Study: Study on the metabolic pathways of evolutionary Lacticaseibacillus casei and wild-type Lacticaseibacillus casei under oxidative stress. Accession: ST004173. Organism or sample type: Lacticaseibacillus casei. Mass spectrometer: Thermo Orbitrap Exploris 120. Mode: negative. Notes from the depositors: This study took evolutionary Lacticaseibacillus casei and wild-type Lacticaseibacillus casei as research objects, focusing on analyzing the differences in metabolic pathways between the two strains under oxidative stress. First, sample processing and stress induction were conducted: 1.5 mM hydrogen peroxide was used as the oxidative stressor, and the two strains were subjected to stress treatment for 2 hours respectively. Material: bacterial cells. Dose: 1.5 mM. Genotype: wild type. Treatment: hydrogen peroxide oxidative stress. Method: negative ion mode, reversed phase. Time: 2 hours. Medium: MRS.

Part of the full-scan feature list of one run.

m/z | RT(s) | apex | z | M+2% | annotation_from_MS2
315.2541 | 330 | 4.5e7 | 1 | 2 |
101.9337 | 330 | 4.4e6 | - | - |
116.9285 | 333 | 5.0e7 | - | - |
101.9337 | 333 | 4.5e6 | - | - |
355.2489 | 335 | 4.0e6 | 1 | 3 | C20H35O5-
101.9338 | 336 | 4.5e6 | - | - |
269.1547 | 338 | 1.3e7 | 1 | 2 | C18H21O2-
873.1011 | 338 | 4.1e6 | 1 | 10 |
937.1134 | 340 | 3.8e6 | 1 | 12 |
101.9338 | 342 | 4.5e6 | - | - |
295.2279 | 342 | 9.7e6 | 1 | 2 | C18H31O3-
101.9338 | 344 | 5.0e6 | - | - |
339.2540 | 346 | 3.4e6 | 1 | 4 |
101.9337 | 347 | 5.4e6 | - | - |
101.9338 | 350 | 5.2e6 | - | - |
325.1844 | 354 | 5.0e6 | 1 | - |
101.9338 | 356 | 5.0e6 | - | - |
101.9338 | 359 | 5.2e6 | - | - |
100.9336 | 361 | 6.5e7 | - | - |
144.9235 | 361 | 2.9e7 | - | - |
101.9338 | 361 | 7.6e6 | 1 | - |
283.1703 | 361 | 3.6e7 | 1 | 2 | C19H23O2-
101.9337 | 363 | 6.3e6 | - | - |
311.2017 | 363 | 4.0e7 | 1 | 3 | C21H27O2-
134.8947 | 363 | 7.6e6 | - | - |
250.1449 | 365 | 6.1e6 | 1 | - |
197.8080 | 369 | 2.7e7 | - | - |
195.8110 | 369 | 2.2e7 | 1 | 1 |
199.8050 | 369 | 1.3e7 | - | - |
299.2591 | 369 | 2.6e7 | 1 | 2 |
101.9337 | 376 | 7.0e6 | - | - |
98.9391 | 380 | 3.5e6 | - | - |
145.9236 | 380 | 3.5e6 | - | - |
89.0244 | 383 | 4.1e6 | - | - | C3H5O3-
356.1865 | 385 | 7.9e6 | 1 | 4 |
98.9391 | 387 | 3.8e6 | - | - |
325.2173 | 388 | 1.7e7 | 1 | 4 | C22H29O2-
98.9392 | 389 | 4.1e6 | - | - |
145.9236 | 389 | 3.8e6 | - | - |
116.9285 | 390 | 3.8e7 | - | - |
144.9234 | 390 | 3.4e7 | - | - |
351.2027 | 390 | 6.0e6 | 1 | 5 |
363.2027 | 391 | 1.5e7 | 1 | 6 |
353.1739 | 391 | 3.5e6 | 1 | 40 |
134.8946 | 391 | 1.1e7 | - | - |
89.0244 | 391 | 3.7e6 | - | - |
136.8917 | 391 | 3.6e6 | - | - |
145.9236 | 392 | 4.0e6 | - | - |
116.9285 | 394 | 3.7e7 | - | - |
98.9392 | 394 | 4.0e6 | - | - |
98.9392 | 401 | 4.2e6 | - | - |
144.9235 | 401 | 3.6e7 | - | - |
145.9236 | 401 | 4.1e6 | - | - |
339.2328 | 403 | 6.0e6 | 1 | 4 |
134.8947 | 403 | 1.2e7 | - | - |
101.9337 | 403 | 9.4e6 | 1 | - |
98.9392 | 403 | 4.2e6 | - | - |
98.9392 | 405 | 4.4e6 | - | - |
98.9392 | 410 | 4.6e6 | - | - |
392.3170 | 411 | 5.0e6 | 1 | 5 |
98.9391 | 413 | 4.2e6 | - | - |
144.9234 | 416 | 6.2e7 | 1 | - |
116.9285 | 416 | 5.1e7 | - | - |
145.9236 | 416 | 7.0e6 | - | - |
98.9392 | 417 | 8.0e6 | - | - |
312.8362 | 417 | 5.1e6 | 1 | - |
100.9336 | 417 | 1.6e8 | - | - |
116.9285 | 417 | 5.4e7 | 1 | 3 |
115.9207 | 417 | 1.7e7 | 1 | 3 |
136.8917 | 417 | 6.3e6 | - | - |
102.9320 | 417 | 4.8e6 | - | - |
726.6256 | 417 | 4.8e6 | 1 | - | C43H84NO7-
716.5967 | 417 | 3.4e6 | - | - |
144.9234 | 417 | 6.7e7 | 1 | 1 |
101.9337 | 417 | 1.9e7 | 1 | - |
379.1581 | 417 | 1.4e7 | 1 | 5 |
145.9236 | 417 | 7.8e6 | 1 | - |
112.9856 | 417 | 7.4e6 | - | - |
142.9290 | 417 | 3.6e6 | - | - |
132.9235 | 417 | 3.9e6 | - | - |
134.8946 | 418 | 2.4e7 | - | - |
145.9236 | 418 | 7.1e6 | 1 | - |
98.9391 | 420 | 6.3e6 | - | - |
369.2050 | 420 | 1.6e8 | 1 | 37 |
333.2285 | 420 | 1.3e8 | 1 | 6 | C17H33O6-
379.2337 | 421 | 6.9e8 | 1 | 5 |
433.1538 | 421 | 7.6e6 | 1 | - |
116.9285 | 428 | 3.6e7 | - | - |
112.9856 | 429 | 6.2e6 | - | - |
100.9336 | 432 | 9.0e7 | - | - |
112.9856 | 432 | 6.7e6 | - | - |
145.9236 | 432 | 4.5e6 | - | - |
144.9234 | 432 | 3.9e7 | - | - |
383.1893 | 432 | 5.3e6 | 1 | - |
134.8946 | 432 | 1.2e7 | - | - |
112.9856 | 433 | 6.6e6 | - | - |
116.9285 | 436 | 4.3e7 | 1 | - |
265.1479 | 438 | 8.2e6 | 1 | 6 | C12H26O4S [M-H]-
340.8594 | 441 | 1.0e7 | 1 | 77 |
192.9289 | 441 | 6.8e6 | 1 | 38 |
